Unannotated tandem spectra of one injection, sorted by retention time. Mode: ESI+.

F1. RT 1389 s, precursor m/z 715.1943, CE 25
121.0280/78%,
218.9480/11%,
274.0000/12%,
343.1530/10%,
402.2766/12%,
485.7904/13%,
495.1702/12%,
660.3141/9%,
697.1842/100%

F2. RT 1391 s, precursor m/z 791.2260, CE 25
121.0278/100%,
142.8303/10%,
213.0546/68%,
240.2661/11%,
605.9942/11%,
642.8694/12%,
656.9377/11%,
697.1681/13%,
789.2160/33%,
791.2236/96%

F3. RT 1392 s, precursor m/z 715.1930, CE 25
115.8709/10%,
121.0281/100%,
198.1296/12%,
225.1729/12%,
339.9005/11%,
342.7108/11%,
544.9600/12%,
673.7416/10%,
697.1834/98%,
713.2197/13%

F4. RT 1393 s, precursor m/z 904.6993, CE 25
172.8013/5%,
193.7960/7%,
260.0185/8%,
327.8593/5%,
382.7240/7%,
458.5421/7%,
461.2565/7%,
466.9613/6%,
690.9554/8%,
904.6940/100%

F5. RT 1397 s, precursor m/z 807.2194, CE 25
132.8571/13%,
138.9610/17%,
213.0535/100%,
401.0540/16%,
410.2194/15%,
448.9994/15%,
569.2365/13%,
594.7700/13%,
666.5771/16%,
789.2063/86%

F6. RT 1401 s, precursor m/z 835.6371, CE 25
155.1849/10%,
307.0663/13%,
474.1269/12%,
480.0264/12%,
607.0484/11%,
607.0801/11%,
647.4692/24%,
712.4118/12%,
718.2185/11%,
835.6371/100%

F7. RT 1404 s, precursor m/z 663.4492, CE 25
167.1401/10%,
186.2383/12%,
439.6940/11%,
495.2643/100%,
515.9808/11%,
551.3266/73%,
607.3879/84%,
628.6693/11%,
647.4758/42%,
663.4520/86%

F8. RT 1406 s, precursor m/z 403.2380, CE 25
120.0216/7%,
121.9410/8%,
129.9505/8%,
173.9877/8%,
235.0519/49%,
291.1142/58%,
347.1762/100%,
354.9644/9%,
391.4247/8%,
403.2393/66%

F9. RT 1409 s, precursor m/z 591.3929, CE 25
190.2394/3%,
200.9877/3%,
226.8090/4%,
328.0328/3%,
425.8876/3%,
447.4584/3%,
483.7227/3%,
582.9022/3%,
587.0306/3%,
591.3953/100%

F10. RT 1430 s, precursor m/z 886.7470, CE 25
121.0276/89%,
126.0543/58%,
168.0658/59%,
213.0523/81%,
366.2338/43%,
451.2552/46%,
470.3456/97%,
589.0646/43%,
647.4672/54%,
884.2607/100%

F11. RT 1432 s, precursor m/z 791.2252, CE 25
121.0278/80%,
213.0537/55%,
474.8490/10%,
475.4232/9%,
579.8513/11%,
654.0107/9%,
695.7919/9%,
697.1899/14%,
789.2114/28%,
791.2226/100%

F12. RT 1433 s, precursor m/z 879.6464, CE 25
112.0483/21%,
255.0411/21%,
304.2015/20%,
369.7441/20%,
402.0776/21%,
424.1375/21%,
590.3131/19%,
617.4576/26%,
631.4279/25%,
879.6544/100%

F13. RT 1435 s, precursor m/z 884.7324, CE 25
121.0279/93%,
159.1147/22%,
213.0530/100%,
219.2394/26%,
231.2156/23%,
470.3474/28%,
697.1808/46%,
761.3934/24%,
808.6321/24%,
862.1614/23%

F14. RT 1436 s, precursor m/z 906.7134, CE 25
100.8574/2%,
290.7049/2%,
298.3518/2%,
507.2505/2%,
647.4727/2%,
663.1589/2%,
674.3185/2%,
898.2818/2%,
904.7346/2%,
906.7125/100%

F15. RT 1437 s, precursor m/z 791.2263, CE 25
120.0396/11%,
121.0278/72%,
213.0536/51%,
533.8793/10%,
647.4739/10%,
656.0814/10%,
697.1802/16%,
775.4345/11%,
789.2119/24%,
791.2249/100%

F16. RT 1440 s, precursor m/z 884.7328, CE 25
121.0277/97%,
213.0541/100%,
254.0723/22%,
254.8612/22%,
262.9349/20%,
297.9786/26%,
313.9294/22%,
470.3480/28%,
647.4729/22%,
728.1286/24%

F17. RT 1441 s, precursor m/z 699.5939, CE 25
105.0002/45%,
121.0281/75%,
147.0477/51%,
165.0574/28%,
328.8589/10%,
357.2825/11%,
429.3029/49%,
573.8059/10%,
697.1852/28%,
699.5961/100%

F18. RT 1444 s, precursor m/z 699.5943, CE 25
105.0001/47%,
121.0281/60%,
123.0111/10%,
147.0473/14%,
207.7579/7%,
357.2807/12%,
408.0790/7%,
429.3034/23%,
697.1908/25%,
699.5925/100%

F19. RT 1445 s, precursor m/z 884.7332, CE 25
121.0278/100%,
121.0919/18%,
130.1275/19%,
132.0028/16%,
151.1240/18%,
213.0538/83%,
490.8310/23%,
520.2015/19%,
697.1934/39%

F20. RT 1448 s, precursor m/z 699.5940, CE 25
105.0003/36%,
120.0490/15%,
121.0279/100%,
147.0471/28%,
222.0264/16%,
343.7769/16%,
429.3033/29%,
521.7393/17%,
697.1813/57%,
699.5942/91%

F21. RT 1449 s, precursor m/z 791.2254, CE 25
121.0278/87%,
213.0538/49%,
501.8160/10%,
512.5125/10%,
697.1899/14%,
702.2535/10%,
738.4203/11%,
748.2487/10%,
789.2100/36%,
791.2256/100%

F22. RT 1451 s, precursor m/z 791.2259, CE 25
121.0278/78%,
213.0541/50%,
214.0604/11%,
353.1995/9%,
582.6276/8%,
607.8797/10%,
665.6442/8%,
697.1846/15%,
789.2040/34%,
791.2236/100%

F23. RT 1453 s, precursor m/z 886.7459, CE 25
121.0278/88%,
139.0210/33%,
197.1646/33%,
213.0532/95%,
214.0558/40%,
279.0904/39%,
739.1828/38%,
765.9711/36%,
796.2346/35%,
884.2515/100%

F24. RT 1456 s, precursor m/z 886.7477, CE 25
121.0277/79%,
170.0173/38%,
213.0545/77%,
385.3980/39%,
395.3111/38%,
423.6601/40%,
430.7598/42%,
631.2457/38%,
798.3043/40%,
884.2611/100%

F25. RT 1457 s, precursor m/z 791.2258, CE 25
121.0279/100%,
169.0118/9%,
175.9472/9%,
213.0541/64%,
381.8318/11%,
440.3045/10%,
512.0503/10%,
697.1834/25%,
789.2095/32%,
791.2229/93%

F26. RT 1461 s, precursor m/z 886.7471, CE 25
101.0981/28%,
121.0280/85%,
137.8959/31%,
213.0536/100%,
320.7177/33%,
333.8367/44%,
393.0084/30%,
673.7498/30%,
836.5421/35%,
884.2480/83%

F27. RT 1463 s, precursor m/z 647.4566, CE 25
123.9811/3%,
179.0092/3%,
193.8636/3%,
198.7696/3%,
224.0744/3%,
230.9303/3%,
433.1898/3%,
519.7912/3%,
647.4572/100%

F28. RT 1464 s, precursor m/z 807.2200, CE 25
116.0420/10%,
122.0062/10%,
208.7534/10%,
213.0540/86%,
233.0092/11%,
566.5301/10%,
590.8236/10%,
686.8591/12%,
789.2094/100%,
800.0182/12%

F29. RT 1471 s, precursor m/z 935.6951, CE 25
165.1264/2%,
235.1687/2%,
263.1996/35%,
291.2310/100%,
319.2260/6%,
347.2567/14%,
627.4588/35%,
655.4899/18%,
865.6885/2%,
935.6931/28%

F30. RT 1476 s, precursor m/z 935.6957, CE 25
165.1271/3%,
235.1683/2%,
263.1995/38%,
291.2308/100%,
319.2259/7%,
329.2463/2%,
347.2574/17%,
627.4588/38%,
655.4894/18%,
935.6918/32%

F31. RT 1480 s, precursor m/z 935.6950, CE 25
263.1995/44%,
291.2308/100%,
319.2247/5%,
329.2458/3%,
347.2563/15%,
551.6335/3%,
627.4584/39%,
655.4899/19%,
933.7465/2%,
935.6931/33%

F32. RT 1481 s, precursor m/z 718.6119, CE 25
135.0937/60%,
154.1336/48%,
186.9642/52%,
192.9608/57%,
300.0266/53%,
321.8430/52%,
337.3796/61%,
475.2317/48%,
699.2088/73%,
718.6108/100%

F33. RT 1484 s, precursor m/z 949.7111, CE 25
263.1998/19%,
277.2156/49%,
291.2312/100%,
305.2466/49%,
347.2563/12%,
627.4588/10%,
641.4761/29%,
655.4889/10%,
669.5063/9%,
949.7103/95%

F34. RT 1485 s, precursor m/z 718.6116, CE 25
115.9232/98%,
286.0115/100%,
369.7370/96%,
671.7393/95%,
691.7205/97%

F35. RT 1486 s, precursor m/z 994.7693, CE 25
332.2733/77%,
394.8053/82%,
457.3117/91%,
490.6817/79%,
511.2191/81%,
534.8080/100%,
609.1039/77%,
781.7598/78%

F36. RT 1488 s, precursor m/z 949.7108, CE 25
263.1997/13%,
277.2155/62%,
291.2311/100%,
305.2465/29%,
333.2410/6%,
347.2570/13%,
641.4745/29%,
655.4901/11%,
669.5092/5%,
949.7095/81%

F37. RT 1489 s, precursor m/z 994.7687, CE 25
119.9986/78%,
143.0669/77%,
145.9024/86%,
146.8163/78%,
169.7903/84%,
229.1669/76%,
309.1592/73%,
353.1434/84%,
646.4489/72%,
783.9376/100%

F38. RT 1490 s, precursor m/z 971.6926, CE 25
107.9654/4%,
129.8442/2%,
176.8075/2%,
319.0934/2%,
548.4276/2%,
619.0849/2%,
663.4546/7%,
780.9972/2%,
830.8860/2%,
971.6914/100%

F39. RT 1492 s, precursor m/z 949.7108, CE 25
263.1996/11%,
277.2152/57%,
291.2308/100%,
305.2463/21%,
333.2406/7%,
347.2567/13%,
641.4740/29%,
655.4899/11%,
669.5079/4%,
949.7082/74%

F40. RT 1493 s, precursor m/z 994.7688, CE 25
109.0556/56%,
117.8678/61%,
158.1700/51%,
161.0012/58%,
202.2110/56%,
468.7036/66%,
511.3714/60%,
513.5818/61%,
598.4579/61%,
992.7650/100%

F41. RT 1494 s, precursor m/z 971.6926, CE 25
107.9658/5%,
127.0603/2%,
172.8914/3%,
232.1651/3%,
371.1433/3%,
546.9225/2%,
621.0214/3%,
651.3204/3%,
663.4570/12%,
971.6912/100%

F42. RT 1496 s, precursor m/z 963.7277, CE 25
263.1979/5%,
277.2158/34%,
291.2308/25%,
305.2462/71%,
361.2718/6%,
641.4741/14%,
655.4874/5%,
669.5052/6%,
961.7135/4%,
963.7260/100%

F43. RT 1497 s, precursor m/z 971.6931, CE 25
107.9653/5%,
175.0204/5%,
184.0944/4%,
306.1781/4%,
317.2322/4%,
322.3703/4%,
663.4559/7%,
677.4879/5%,
891.4376/4%,
971.6901/100%

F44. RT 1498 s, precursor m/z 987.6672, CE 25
115.1199/3%,
123.9014/3%,
147.1121/3%,
219.1473/3%,
347.1041/3%,
352.0602/4%,
409.9536/3%,
467.9779/3%,
541.9139/3%,
985.7065/100%

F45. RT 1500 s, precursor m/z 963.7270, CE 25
107.0806/5%,
277.2154/59%,
291.2309/45%,
305.2465/86%,
333.2411/5%,
361.2729/8%,
641.4748/15%,
655.4898/12%,
669.5070/11%,
963.7253/100%

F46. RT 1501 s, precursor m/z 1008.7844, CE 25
149.8638/90%,
442.4365/93%,
692.3798/92%,
703.1121/100%

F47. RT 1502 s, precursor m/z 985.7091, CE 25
281.7740/2%,
320.8588/2%,
373.3148/2%,
663.4528/4%,
677.4634/3%,
691.4991/2%,
765.5265/2%,
859.8240/2%,
983.7043/3%,
985.7065/100%

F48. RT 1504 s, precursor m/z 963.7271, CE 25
277.2153/61%,
291.2308/42%,
305.2463/78%,
333.2415/5%,
347.2574/5%,
361.2731/7%,
641.4733/14%,
655.4898/13%,
669.5061/13%,
963.7247/100%

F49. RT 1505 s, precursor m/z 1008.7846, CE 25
107.8441/89%,
182.1189/83%,
276.7205/90%,
292.9209/87%,
295.0597/93%,
391.8694/83%,
701.7570/76%,
709.1245/100%,
750.2347/85%,
950.3901/85%

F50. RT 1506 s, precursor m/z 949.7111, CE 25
222.9658/6%,
263.2003/8%,
277.2146/51%,
291.2304/100%,
305.2458/17%,
347.2565/11%,
641.4747/24%,
655.4912/13%,
848.1310/7%,
949.7052/51%

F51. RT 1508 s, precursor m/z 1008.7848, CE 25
234.1609/100%,
291.2322/95%,
300.0321/84%,
301.0667/87%,
326.9864/83%,
498.3270/87%,
570.4170/83%,
579.5309/81%,
787.4051/82%,
965.2019/96%

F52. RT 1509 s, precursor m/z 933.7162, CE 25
121.0997/2%,
165.1277/3%,
235.1662/2%,
289.2151/2%,
291.2307/100%,
336.8055/1%,
347.2566/16%,
625.4802/36%,
655.4899/15%,
933.7130/21%

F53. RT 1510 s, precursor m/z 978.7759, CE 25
277.2152/41%,
291.2312/21%,
305.2462/100%,
306.2495/16%,
361.2731/7%,
625.4789/10%,
655.4890/21%,
656.4903/5%,
683.5201/5%,
933.7098/9%

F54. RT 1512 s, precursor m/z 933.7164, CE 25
165.1254/3%,
220.8358/2%,
235.1703/3%,
261.2207/2%,
291.2307/100%,
329.2471/3%,
347.2566/20%,
625.4796/40%,
655.4913/14%,
933.7109/23%

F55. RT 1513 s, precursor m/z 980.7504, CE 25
277.2153/43%,
278.2183/22%,
291.2306/37%,
305.2462/100%,
306.2500/54%,
625.4807/16%,
655.4911/14%,
656.4950/17%,
933.7129/14%,
978.7421/100%

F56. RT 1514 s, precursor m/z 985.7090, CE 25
291.2302/2%,
331.2233/1%,
347.2573/1%,
655.4908/1%,
677.4719/13%,
985.7078/100%

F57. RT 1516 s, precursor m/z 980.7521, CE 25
277.2152/52%,
278.2182/24%,
291.2307/13%,
305.2461/100%,
306.2494/62%,
655.4878/13%,
656.4915/17%,
684.5217/9%,
978.7424/100%,
980.7479/10%

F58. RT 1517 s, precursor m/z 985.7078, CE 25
291.2308/3%,
331.2232/1%,
347.2574/2%,
655.4902/2%,
677.4724/16%,
985.7084/100%

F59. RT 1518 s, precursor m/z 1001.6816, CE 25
999.7211/5%,
1001.6808/100%

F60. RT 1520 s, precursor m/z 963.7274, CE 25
165.1266/3%,
235.1682/2%,
291.2311/100%,
329.2466/3%,
347.2570/17%,
365.2673/2%,
655.4903/34%,
673.4989/1%,
963.7250/17%

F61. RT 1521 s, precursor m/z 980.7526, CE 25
277.2153/44%,
278.2185/24%,
291.2420/13%,
305.2464/100%,
306.2498/60%,
655.4915/9%,
656.4942/17%,
684.5236/7%,
978.7428/95%,
980.7446/8%

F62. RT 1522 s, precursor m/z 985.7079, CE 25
291.2308/2%,
331.2232/1%,
347.2573/2%,
655.4885/2%,
677.4726/17%,
985.7087/100%

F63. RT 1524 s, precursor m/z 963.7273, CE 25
165.1267/3%,
235.1686/3%,
291.2313/100%,
329.2465/3%,
347.2574/18%,
365.2674/2%,
655.4910/36%,
673.5005/1%,
963.7263/17%

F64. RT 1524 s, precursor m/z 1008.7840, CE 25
218.8351/31%,
291.2289/100%,
328.7238/34%,
347.2609/37%,
668.7744/35%,
837.8820/32%,
949.7430/34%,
963.7253/38%,
980.5881/29%,
989.5578/33%

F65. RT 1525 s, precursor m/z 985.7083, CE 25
291.2306/2%,
331.2234/1%,
347.2577/2%,
655.4890/2%,
677.4730/15%,
985.7089/100%

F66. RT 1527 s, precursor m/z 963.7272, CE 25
165.1265/3%,
235.1682/3%,
291.2310/100%,
329.2461/3%,
347.2570/17%,
365.2665/2%,
655.4904/37%,
673.5003/1%,
963.7252/20%

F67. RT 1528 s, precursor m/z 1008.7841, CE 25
124.8642/10%,
291.2346/100%,
321.2097/12%,
356.0299/9%,
434.2514/11%,
568.1080/9%,
572.3631/9%,
655.4896/15%,
758.7907/9%,
963.7149/23%

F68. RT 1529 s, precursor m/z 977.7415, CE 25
165.1267/3%,
235.1684/3%,
291.2310/100%,
305.2465/84%,
347.2568/12%,
361.2724/8%,
655.4899/14%,
669.5060/32%,
687.5161/3%,
977.7411/90%

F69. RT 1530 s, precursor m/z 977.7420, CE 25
165.1267/3%,
235.1689/2%,
291.2310/100%,
305.2465/86%,
347.2571/13%,
361.2727/9%,
655.4907/14%,
669.5062/32%,
687.5167/3%,
977.7411/86%

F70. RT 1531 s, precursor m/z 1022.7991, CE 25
115.0042/54%,
247.7892/60%,
253.1333/62%,
291.2296/100%,
390.4131/65%,
561.5828/62%,
597.2622/59%,
771.0963/58%,
784.2073/55%,
862.1074/55%

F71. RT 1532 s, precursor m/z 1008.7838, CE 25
153.9707/21%,
173.1327/19%,
198.9256/23%,
206.2414/23%,
221.0495/21%,
291.2294/100%,
568.6372/23%,
724.9993/22%,
767.0130/21%,
1006.8358/26%

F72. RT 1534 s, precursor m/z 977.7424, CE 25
165.1269/3%,
235.1687/3%,
291.2312/100%,
305.2468/85%,
347.2570/13%,
361.2728/10%,
655.4911/15%,
669.5063/32%,
687.5146/3%,
977.7420/89%

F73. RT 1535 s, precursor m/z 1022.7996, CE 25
124.1478/50%,
161.9122/51%,
308.3463/65%,
447.8074/51%,
594.5240/47%,
645.9314/48%,
977.7512/100%,
988.3500/52%

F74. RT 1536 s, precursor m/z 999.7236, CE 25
111.0803/5%,
291.2302/1%,
331.2229/1%,
345.2388/1%,
347.2568/1%,
361.2721/1%,
669.5070/1%,
677.4718/5%,
691.4874/10%,
999.7231/100%

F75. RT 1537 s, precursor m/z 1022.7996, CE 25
135.9708/73%,
230.2936/75%,
235.9192/78%,
332.1351/83%,
382.9715/86%,
449.1505/79%,
588.7464/100%,
840.7983/68%

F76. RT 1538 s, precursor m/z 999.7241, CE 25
111.0803/5%,
291.2291/1%,
305.2478/1%,
331.2234/1%,
347.2562/1%,
655.4885/1%,
669.5058/1%,
677.4726/5%,
691.4869/11%,
999.7228/100%

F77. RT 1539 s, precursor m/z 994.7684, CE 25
291.2306/30%,
292.2339/14%,
305.2463/100%,
306.2496/56%,
361.2722/9%,
669.5048/8%,
670.5084/19%,
684.5239/10%,
992.7595/97%,
994.7625/7%

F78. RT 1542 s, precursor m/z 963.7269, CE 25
165.1265/3%,
235.1685/3%,
291.2310/100%,
305.2457/4%,
329.2460/3%,
347.2569/16%,
365.2667/1%,
655.4899/33%,
961.7417/2%,
963.7247/18%

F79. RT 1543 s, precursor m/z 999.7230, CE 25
111.0803/5%,
291.2308/1%,
305.2462/1%,
331.2229/1%,
345.2401/1%,
347.2574/1%,
669.5034/1%,
677.4726/4%,
691.4877/9%,
999.7227/100%

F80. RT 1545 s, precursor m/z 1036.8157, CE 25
131.8727/49%,
279.1601/49%,
291.2310/57%,
305.2509/100%,
696.6970/46%,
732.6613/56%,
859.9882/46%,
862.1607/51%,
979.0117/48%,
991.7753/66%

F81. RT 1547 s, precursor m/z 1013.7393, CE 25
305.2459/1%,
345.2375/1%,
361.2727/1%,
669.5079/1%,
691.4871/9%,
705.5037/5%,
1013.7399/100%

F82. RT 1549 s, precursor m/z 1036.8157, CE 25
158.8702/97%,
283.9390/100%,
303.9106/92%,
550.5525/75%,
709.7888/94%

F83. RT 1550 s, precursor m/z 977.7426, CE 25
235.1682/3%,
291.2312/100%,
305.2466/83%,
329.2465/3%,
347.2569/13%,
361.2723/10%,
655.4902/16%,
669.5061/35%,
687.5197/3%,
977.7417/90%

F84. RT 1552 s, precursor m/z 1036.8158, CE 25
232.1210/54%,
268.1434/54%,
291.2334/100%,
305.2520/66%,
401.3489/55%,
467.2622/57%,
485.7130/55%,
642.1841/60%,
822.0614/56%,
991.7531/94%

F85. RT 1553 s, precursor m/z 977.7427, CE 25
165.1268/3%,
235.1689/3%,
291.2313/100%,
305.2467/85%,
347.2571/14%,
361.2731/10%,
655.4903/15%,
669.5065/32%,
687.5175/3%,
977.7419/81%

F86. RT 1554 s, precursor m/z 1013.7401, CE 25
291.2291/1%,
305.2471/1%,
345.2364/1%,
361.2722/1%,
669.5022/1%,
683.5311/1%,
691.4875/10%,
705.5023/5%,
1013.7393/100%

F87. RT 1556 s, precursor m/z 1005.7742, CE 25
179.1424/1%,
249.1835/2%,
305.2466/100%,
361.2727/9%,
683.5215/18%,
701.5343/2%,
1005.7723/58%

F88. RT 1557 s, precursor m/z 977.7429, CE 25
165.1268/3%,
235.1685/3%,
291.2311/100%,
305.2466/86%,
347.2573/13%,
361.2725/10%,
655.4897/13%,
669.5060/31%,
687.5182/2%,
977.7414/78%

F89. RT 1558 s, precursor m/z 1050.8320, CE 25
124.0693/32%,
204.0834/28%,
280.9563/29%,
305.2464/100%,
396.1772/34%,
583.9661/31%,
588.9415/28%,
640.9557/28%,
756.4191/35%,
1005.7714/93%

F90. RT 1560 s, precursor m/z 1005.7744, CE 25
179.1422/1%,
249.1841/2%,
305.2466/100%,
361.2726/9%,
683.5217/18%,
701.5308/1%,
1005.7725/64%

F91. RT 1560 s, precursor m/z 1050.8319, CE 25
109.8801/25%,
135.9613/29%,
305.2452/54%,
402.8113/25%,
406.6997/24%,
492.5751/25%,
698.6180/25%,
827.2188/28%,
1005.7739/100%,
1006.8040/29%

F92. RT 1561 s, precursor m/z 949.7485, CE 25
165.1265/2%,
263.2361/2%,
291.2308/69%,
305.2462/100%,
347.2555/9%,
361.2724/11%,
627.4960/20%,
641.5114/21%,
669.5050/16%,
949.7443/97%

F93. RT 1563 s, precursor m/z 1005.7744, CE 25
179.1423/1%,
249.1846/1%,
305.2466/100%,
361.2726/9%,
683.5215/19%,
701.5328/2%,
1005.7722/61%

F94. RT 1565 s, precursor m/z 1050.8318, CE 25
116.9165/38%,
137.9688/39%,
312.9485/36%,
469.1771/38%,
575.0931/38%,
831.4914/41%,
846.0924/36%,
985.7420/55%,
1005.7844/100%,
1010.5068/37%

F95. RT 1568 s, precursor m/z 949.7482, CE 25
289.2148/12%,
291.2309/82%,
305.2458/34%,
347.2570/15%,
627.4966/9%,
641.5112/34%,
655.4896/8%,
669.5031/7%,
946.6997/5%,
949.7452/100%

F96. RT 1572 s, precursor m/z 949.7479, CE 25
277.2516/6%,
289.2154/18%,
291.2310/82%,
305.2462/12%,
347.2572/17%,
641.5110/44%,
643.5256/7%,
653.4738/3%,
655.4899/11%,
949.7460/100%

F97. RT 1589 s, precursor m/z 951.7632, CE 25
291.2312/72%,
305.2468/100%,
347.2569/11%,
361.2731/12%,
629.5115/19%,
641.5140/3%,
643.5277/21%,
669.5065/17%,
949.7498/5%,
951.7628/95%

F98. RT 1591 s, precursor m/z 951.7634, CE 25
265.2513/3%,
291.2310/72%,
305.2465/100%,
347.2567/11%,
361.2726/12%,
629.5107/21%,
643.5270/23%,
669.5060/18%,
949.7474/3%,
951.7623/94%

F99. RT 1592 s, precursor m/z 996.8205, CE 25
107.9964/42%,
207.0067/39%,
291.2312/100%,
296.0805/38%,
299.6884/34%,
439.4159/42%,
502.6792/40%,
949.7330/65%,
950.7401/91%

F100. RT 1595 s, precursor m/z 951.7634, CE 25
291.2311/63%,
305.2466/86%,
347.2570/10%,
361.2730/11%,
629.5109/19%,
643.5271/23%,
669.5059/16%,
948.7324/2%,
949.7478/4%,
951.7625/100%

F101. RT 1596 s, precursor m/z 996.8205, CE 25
188.8819/61%,
260.2453/61%,
291.2312/83%,
338.3214/62%,
354.2139/62%,
418.3539/63%,
642.5248/60%,
672.5075/68%,
759.1422/62%,
949.7277/100%

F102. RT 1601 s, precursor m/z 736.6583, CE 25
108.0308/10%,
149.0952/41%,
431.3547/14%,
489.8664/15%,
527.8347/12%,
666.8066/15%,
708.6880/12%,
736.6595/100%

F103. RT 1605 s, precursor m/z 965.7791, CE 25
291.2307/19%,
292.2348/4%,
305.2463/100%,
347.2546/3%,
361.2727/10%,
643.5264/21%,
655.4818/4%,
683.5204/9%,
963.7623/6%,
965.7760/88%

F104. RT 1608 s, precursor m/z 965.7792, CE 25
291.2305/34%,
292.2344/6%,
305.2462/100%,
347.2565/5%,
361.2719/10%,
643.5263/21%,
655.4869/9%,
683.5208/8%,
963.7485/8%,
965.7758/89%

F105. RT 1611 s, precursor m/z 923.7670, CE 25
265.2535/2%,
305.2462/84%,
361.2723/13%,
601.5165/25%,
641.5120/17%,
643.5260/18%,
659.5238/3%,
661.5382/2%,
921.7433/2%,
923.7662/100%

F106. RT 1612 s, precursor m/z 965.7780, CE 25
291.2307/72%,
305.2462/100%,
347.2558/11%,
361.2726/10%,
643.5259/19%,
655.4863/12%,
657.5390/11%,
683.5206/9%,
963.7443/24%,
965.7761/90%

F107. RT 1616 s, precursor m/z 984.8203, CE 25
284.9278/18%,
291.2313/100%,
303.3521/18%,
347.2583/24%,
631.5202/23%,
655.4785/21%,
723.3309/17%,
805.8456/17%,
939.7733/21%,
971.5740/18%

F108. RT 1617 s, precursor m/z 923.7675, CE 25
291.2279/2%,
305.2463/79%,
306.2517/3%,
361.2727/12%,
601.5167/25%,
641.5118/15%,
643.5273/14%,
661.5377/2%,
921.7481/3%,
923.7668/100%

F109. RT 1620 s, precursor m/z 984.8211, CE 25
129.9347/13%,
131.0637/14%,
282.0133/13%,
291.2324/100%,
317.0448/14%,
347.2517/19%,
527.4875/14%,
656.5037/15%,
747.5309/14%,
937.7555/20%

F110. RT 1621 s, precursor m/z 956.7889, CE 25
291.2307/61%,
292.2341/34%,
305.2462/84%,
306.2496/51%,
347.2569/9%,
632.5278/19%,
645.5409/8%,
646.5453/13%,
670.5086/14%,
954.7819/100%

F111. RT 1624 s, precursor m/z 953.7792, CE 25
105.9751/5%,
291.2309/63%,
305.2465/83%,
347.2564/7%,
361.2723/11%,
631.5264/17%,
645.5412/17%,
669.5052/15%,
951.7650/4%,
953.7764/100%

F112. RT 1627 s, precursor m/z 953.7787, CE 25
105.9753/5%,
291.2310/54%,
305.2465/73%,
347.2571/7%,
361.2726/8%,
631.5267/16%,
645.5420/15%,
669.5060/15%,
951.7669/2%,
953.7767/100%

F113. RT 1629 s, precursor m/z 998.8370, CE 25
102.9434/93%,
153.9938/78%,
251.1851/75%,
259.9453/72%,
306.8482/79%,
368.1599/85%,
386.0730/80%,
441.9223/71%,
482.0744/100%,
552.9688/92%

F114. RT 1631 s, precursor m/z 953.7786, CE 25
105.9752/5%,
291.2309/63%,
305.2465/84%,
347.2568/8%,
361.2727/10%,
631.5269/16%,
645.5421/17%,
669.5056/15%,
950.7149/3%,
953.7765/100%

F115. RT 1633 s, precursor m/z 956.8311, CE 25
291.2308/57%,
292.2339/29%,
305.2463/67%,
306.2495/38%,
347.2563/7%,
361.2717/7%,
632.5303/14%,
646.5461/14%,
670.5085/12%,
954.7809/100%

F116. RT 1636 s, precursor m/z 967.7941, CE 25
179.1419/1%,
249.1854/1%,
291.2305/2%,
305.2466/100%,
361.2723/9%,
645.5419/16%,
663.5515/1%,
683.5214/7%,
965.7714/1%,
967.7932/73%

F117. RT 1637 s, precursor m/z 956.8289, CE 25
291.2308/68%,
292.2344/28%,
305.2464/69%,
306.2498/36%,
603.5336/13%,
631.5251/11%,
646.5469/16%,
670.5077/10%,
911.7648/19%,
954.7811/100%

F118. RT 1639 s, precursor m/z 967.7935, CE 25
179.1438/1%,
249.1850/1%,
291.2309/3%,
305.2465/100%,
361.2725/10%,
645.5423/17%,
683.5223/7%,
965.7814/1%,
967.7932/75%

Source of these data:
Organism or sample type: Hevea guianensis
Acquired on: Thermo LTQ XL
Sample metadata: material: latex; method: positive mode, reversed phase C18; chromatography: Reversed phase; CERI L-column3 C18 Metal-Free column (100 x 2mm, 2µm)
Project: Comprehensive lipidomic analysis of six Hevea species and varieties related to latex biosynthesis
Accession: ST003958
